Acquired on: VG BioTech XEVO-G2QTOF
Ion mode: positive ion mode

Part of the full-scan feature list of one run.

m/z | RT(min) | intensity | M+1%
183.988 | 13.31 | 3.5e2 | -
303.888 | 13.31 | 3.3e2 | -
199.987 | 13.31 | 4.4e2 | -
159.968 | 13.31 | 6.3e2 | -
111.984 | 13.31 | 3.8e2 | -
142.959 | 13.32 | 4.1e2 | -
142.964 | 13.33 | 5.3e2 | -
276.898 | 13.33 | 3.4e2 | -
156.969 | 13.33 | 3.2e2 | -
145.929 | 13.34 | 4.8e2 | -
143.961 | 13.34 | 3.5e2 | -
199.987 | 13.35 | 5.0e2 | -
183.992 | 13.36 | 3.4e2 | -
171.994 | 13.37 | 6.1e2 | 18
159.966 | 13.37 | 7.3e2 | 15
199.992 | 13.37 | 4.1e2 | -
117.935 | 13.37 | 3.9e2 | -
258.892 | 13.38 | 4.1e2 | -
159.969 | 13.39 | 4.9e2 | -
163.944 | 13.39 | 3.6e2 | -
156.967 | 13.40 | 4.9e2 | -
96.964 | 13.40 | 3.2e2 | -
199.990 | 13.40 | 3.4e2 | -
183.987 | 13.41 | 3.2e2 | -
117.934 | 13.41 | 5.1e2 | -
159.967 | 13.41 | 6.5e2 | -
117.936 | 13.41 | 4.2e2 | -
142.959 | 13.41 | 3.9e2 | -
163.941 | 13.42 | 5.7e2 | -
184.986 | 13.43 | 5.5e2 | -
139.961 | 13.43 | 5.0e2 | -
187.960 | 13.43 | 3.4e2 | -
139.969 | 13.44 | 3.2e2 | -
184.990 | 13.44 | 3.8e2 | -
258.892 | 13.44 | 3.6e2 | -
159.970 | 13.45 | 4.8e2 | -
145.929 | 13.45 | 5.7e2 | -
142.961 | 13.45 | 5.0e2 | -
143.963 | 13.46 | 3.3e2 | -
139.964 | 13.46 | 4.4e2 | -
184.982 | 13.47 | 3.6e2 | -
145.930 | 13.47 | 4.5e2 | -
142.959 | 13.47 | 4.0e2 | -
184.987 | 13.48 | 4.9e2 | -
142.966 | 13.48 | 3.2e2 | -
156.964 | 13.48 | 3.1e2 | -
187.961 | 13.48 | 3.6e2 | -
143.960 | 13.48 | 3.6e2 | -
171.991 | 13.49 | 4.9e2 | -
183.987 | 13.49 | 3.3e2 | -
258.885 | 13.49 | 4.1e2 | -
169.976 | 13.49 | 5.7e2 | -
199.988 | 13.50 | 3.7e2 | -
118.945 | 13.53 | 3.6e2 | -
184.985 | 13.54 | 3.3e2 | -
163.940 | 13.54 | 7.2e2 | -
143.958 | 13.54 | 4.0e2 | -
169.980 | 13.55 | 3.7e2 | -
139.961 | 13.56 | 3.3e2 | -
184.983 | 13.57 | 4.4e2 | -
118.942 | 13.57 | 5.3e2 | -
142.962 | 13.58 | 4.0e2 | -
171.992 | 13.58 | 3.9e2 | -
143.959 | 13.58 | 3.5e2 | -
159.968 | 13.58 | 8.0e2 | -
145.930 | 13.58 | 4.9e2 | -
117.935 | 13.59 | 5.0e2 | -
171.995 | 13.59 | 3.5e2 | -
184.987 | 13.60 | 4.7e2 | -
187.964 | 13.60 | 3.4e2 | -
118.946 | 13.62 | 3.2e2 | -
169.979 | 13.63 | 3.7e2 | -
97.971 | 13.63 | 4.4e2 | -
184.986 | 13.63 | 3.4e2 | -
145.928 | 13.64 | 4.5e2 | -
159.965 | 13.64 | 3.7e2 | -
117.933 | 13.65 | 4.2e2 | -
97.969 | 13.66 | 3.5e2 | -
184.986 | 13.66 | 4.8e2 | -
159.969 | 13.67 | 4.6e2 | -
145.930 | 13.67 | 5.0e2 | -
139.964 | 13.68 | 4.0e2 | -
143.959 | 13.69 | 4.3e2 | -
145.927 | 13.69 | 3.5e2 | -
159.967 | 13.71 | 5.7e2 | -
118.940 | 13.73 | 4.1e2 | -
130.967 | 13.74 | 8.7e2 | -
169.977 | 13.74 | 3.6e2 | 15
159.968 | 13.75 | 6.8e2 | -
163.940 | 13.75 | 9.0e2 | -
118.943 | 13.76 | 6.6e2 | -
184.986 | 13.77 | 4.2e2 | -
145.928 | 13.77 | 4.8e2 | -
142.962 | 13.77 | 4.1e2 | -
117.935 | 13.77 | 4.5e2 | -
187.964 | 13.80 | 3.2e2 | -
145.930 | 13.80 | 4.3e2 | -
139.966 | 13.80 | 4.0e2 | -
97.970 | 13.81 | 3.7e2 | -
139.962 | 13.81 | 3.2e2 | -
143.961 | 13.81 | 3.5e2 | -
142.962 | 13.83 | 4.3e2 | -
145.930 | 13.84 | 4.7e2 | -
142.959 | 13.84 | 3.5e2 | -
187.961 | 13.84 | 3.5e2 | -
143.959 | 13.84 | 4.3e2 | -
97.967 | 13.85 | 3.2e2 | -
139.964 | 13.85 | 3.5e2 | -
184.985 | 13.86 | 4.3e2 | -
159.968 | 13.88 | 5.4e2 | -
117.934 | 13.89 | 3.9e2 | -
163.937 | 13.89 | 5.4e2 | -
143.960 | 13.91 | 3.5e2 | -
163.943 | 13.91 | 6.6e2 | -
169.974 | 13.91 | 3.3e2 | -
142.961 | 13.92 | 3.7e2 | -
184.983 | 13.92 | 3.2e2 | -
154.989 | 13.93 | 3.9e2 | -
118.942 | 13.94 | 6.2e2 | -
184.986 | 13.94 | 4.7e2 | 14
145.931 | 13.95 | 4.3e2 | -
187.961 | 13.95 | 3.1e2 | -
143.959 | 13.96 | 3.5e2 | -
118.943 | 13.96 | 5.6e2 | -
184.983 | 13.96 | 4.1e2 | -
117.934 | 13.98 | 3.9e2 | -
187.962 | 13.98 | 3.4e2 | -
145.929 | 13.99 | 3.7e2 | -
182.983 | 14.00 | 7.6e2 | -
118.941 | 14.00 | 3.3e2 | -
154.991 | 14.01 | 4.0e2 | -
145.933 | 14.05 | 3.5e2 | -
118.943 | 14.05 | 4.2e2 | -
107.950 | 14.05 | 3.9e2 | -
159.970 | 14.06 | 4.2e2 | -
118.941 | 14.06 | 3.9e2 | -
184.985 | 14.06 | 3.6e2 | -
159.969 | 14.08 | 3.9e2 | -
169.978 | 14.08 | 3.3e2 | -
130.966 | 14.09 | 6.8e2 | -
128.954 | 14.09 | 6.2e2 | -
163.941 | 14.12 | 7.8e2 | -
117.935 | 14.12 | 4.5e2 | -
159.968 | 14.14 | 5.4e2 | -
118.941 | 14.14 | 4.4e2 | -
118.943 | 14.16 | 4.4e2 | -
145.930 | 14.16 | 4.1e2 | -
159.969 | 14.18 | 5.1e2 | -
136.954 | 14.19 | 3.2e2 | -
118.944 | 14.23 | 3.8e2 | -
143.959 | 14.23 | 3.3e2 | 12
184.987 | 14.24 | 3.7e2 | -
143.956 | 14.24 | 3.7e2 | -
182.983 | 14.25 | 5.7e2 | -
159.968 | 14.27 | 3.8e2 | -
117.935 | 14.28 | 4.2e2 | -
143.960 | 14.28 | 4.0e2 | -
159.970 | 14.30 | 3.8e2 | -
107.951 | 14.30 | 3.6e2 | -
143.959 | 14.31 | 3.4e2 | -
184.986 | 14.31 | 3.5e2 | -
163.943 | 14.37 | 6.1e2 | -
118.942 | 14.38 | 4.1e2 | -
118.943 | 14.38 | 3.5e2 | -
117.935 | 14.39 | 3.2e2 | -
187.962 | 14.39 | 3.2e2 | -
182.985 | 14.39 | 6.4e2 | -
145.930 | 14.39 | 4.3e2 | -
159.967 | 14.41 | 3.5e2 | -
182.986 | 14.42 | 5.5e2 | -
130.965 | 14.42 | 4.6e2 | -
143.959 | 14.42 | 3.7e2 | -
169.980 | 14.47 | 3.1e2 | -
182.988 | 14.48 | 6.3e2 | -
143.961 | 14.48 | 3.5e2 | -
118.941 | 14.50 | 3.7e2 | -
117.935 | 14.51 | 3.7e2 | -
184.987 | 14.52 | 4.1e2 | -
145.932 | 14.52 | 3.4e2 | -
182.984 | 14.53 | 5.8e2 | -
143.959 | 14.56 | 3.4e2 | -
145.931 | 14.58 | 3.2e2 | -
163.941 | 14.59 | 5.0e2 | -
113.965 | 14.59 | 5.8e2 | -
130.967 | 14.61 | 7.3e2 | -
163.940 | 14.62 | 6.8e2 | -
159.965 | 14.63 | 3.5e2 | -
142.963 | 14.63 | 3.3e2 | -
113.964 | 14.64 | 8.1e2 | -
130.971 | 14.64 | 3.7e2 | -
163.943 | 14.65 | 5.6e2 | -
118.942 | 14.65 | 3.3e2 | -
145.927 | 14.65 | 3.2e2 | -
159.968 | 14.67 | 4.1e2 | -
143.959 | 14.68 | 3.5e2 | -
182.985 | 14.68 | 6.5e2 | -
182.992 | 14.68 | 3.5e2 | -
117.935 | 14.69 | 3.6e2 | -
118.943 | 14.71 | 3.3e2 | -
143.959 | 14.71 | 3.3e2 | -
145.928 | 14.72 | 4.4e2 | -
159.966 | 14.72 | 3.9e2 | -
145.927 | 14.75 | 3.6e2 | -
182.989 | 14.76 | 4.8e2 | -
145.928 | 14.78 | 3.2e2 | -
143.960 | 14.79 | 3.6e2 | -
182.984 | 14.83 | 6.0e2 | -
145.928 | 14.83 | 4.8e2 | 8
143.959 | 14.85 | 4.0e2 | -
159.970 | 14.85 | 3.7e2 | -
118.943 | 14.85 | 3.4e2 | -
145.931 | 14.85 | 3.9e2 | -
159.966 | 14.87 | 4.4e2 | -
182.985 | 14.88 | 7.2e2 | 14
117.935 | 14.89 | 3.2e2 | -
159.969 | 14.90 | 4.4e2 | -
128.954 | 14.90 | 3.8e2 | -
128.948 | 14.90 | 3.6e2 | -
143.960 | 14.91 | 4.2e2 | -
145.931 | 14.92 | 3.7e2 | -
163.945 | 14.93 | 3.5e2 | -
135.942 | 14.94 | 5.4e2 | -
143.959 | 14.94 | 4.3e2 | -
182.987 | 14.95 | 5.3e2 | -
113.962 | 14.96 | 6.0e2 | -
118.942 | 14.96 | 3.9e2 | -
163.938 | 14.98 | 6.0e2 | -
159.968 | 14.99 | 3.7e2 | -
